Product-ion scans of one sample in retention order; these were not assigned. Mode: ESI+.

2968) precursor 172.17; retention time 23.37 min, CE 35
Mass: 87.95, 88.91, 100.10, 114.95, 115.86, 125.92, 130.27, 130.91, 148.83, 150.79, 154.01
RelativeIntensity: 2, 15, 2, 2, 9, 7, 5, 100, 4, 3, 44

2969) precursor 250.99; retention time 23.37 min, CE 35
Mass: 88.72, 117.03, 122.91, 137.09, 172.96, 174.33, 175.03, 181.15, 189.16, 191.18, 192.97, 194.45, 195.11, 207.05, 208.97, 209.97, 215.30, 220.68, 227.17, 227.83, 232.90, 234.02, 234.95, 236.09, 250.90
RelativeIntensity: 2, 15, 2, 5, 3, 3, 21, 2, 3, 3, 7, 3, 4, 11, 5, 37, 5, 3, 5, 3, 100, 5, 18, 10, 12

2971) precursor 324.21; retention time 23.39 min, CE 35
Mass: 211.99, 268.11
RelativeIntensity: 3, 100

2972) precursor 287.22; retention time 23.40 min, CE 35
Mass: 123.08, 124.93, 144.95, 148.96, 159.02, 163.14, 173.08, 175.06, 177.06, 187.07, 191.17, 198.19, 199.03, 203.19, 215.06, 217.13, 222.85, 224.95, 226.90, 241.06, 245.25, 245.85, 251.09, 259.18, 269.15, 270.09, 270.88, 278.47
RelativeIntensity: 11, 12, 11, 12, 14, 9, 10, 8, 10, 18, 10, 8, 18, 15, 9, 8, 16, 30, 9, 16, 19, 16, 17, 14, 100, 8, 22, 18

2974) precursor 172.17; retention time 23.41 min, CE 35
Mass: 71.35, 88.93, 90.00, 116.01, 125.97, 126.93, 130.83, 142.02, 143.98, 148.79, 154.05
RelativeIntensity: 2, 4, 5, 12, 5, 4, 100, 2, 3, 5, 33

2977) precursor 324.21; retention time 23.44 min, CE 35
Mass: 212.08, 268.13
RelativeIntensity: 3, 100

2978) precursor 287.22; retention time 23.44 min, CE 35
Mass: 107.09, 123.89, 124.93, 147.15, 151.07, 159.17, 177.12, 186.99, 189.01, 191.34, 199.09, 203.23, 213.75, 222.88, 224.86, 226.02, 227.29, 231.20, 240.89, 245.26, 246.09, 246.99, 259.16, 266.68, 269.18, 270.82, 272.23, 287.07
RelativeIntensity: 11, 12, 24, 12, 11, 14, 21, 24, 26, 11, 61, 12, 16, 35, 55, 11, 21, 30, 41, 20, 15, 17, 19, 20, 100, 72, 16, 12

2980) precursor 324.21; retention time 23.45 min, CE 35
Mass: 213.08, 268.12, 269.22, 283.95, 307.11, 308.25
RelativeIntensity: 5, 28, 100, 2, 5, 2

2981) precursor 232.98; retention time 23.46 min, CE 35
Mass: 176.94, 191.72, 209.81, 215.13, 217.81
RelativeIntensity: 4, 100, 13, 5, 13

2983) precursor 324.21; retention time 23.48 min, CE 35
Mass: 212.07, 268.13
RelativeIntensity: 3, 100

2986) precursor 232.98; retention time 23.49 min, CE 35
Mass: 176.93, 191.84, 209.81, 214.98, 217.91
RelativeIntensity: 3, 100, 14, 2, 15

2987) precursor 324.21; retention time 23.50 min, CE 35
Mass: 212.16, 213.18, 268.13, 269.20, 283.91, 307.11
RelativeIntensity: 2, 3, 35, 100, 3, 4

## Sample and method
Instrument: LTQ-FT (Thermo Fisher Scientific)
Sample: blank injection
Data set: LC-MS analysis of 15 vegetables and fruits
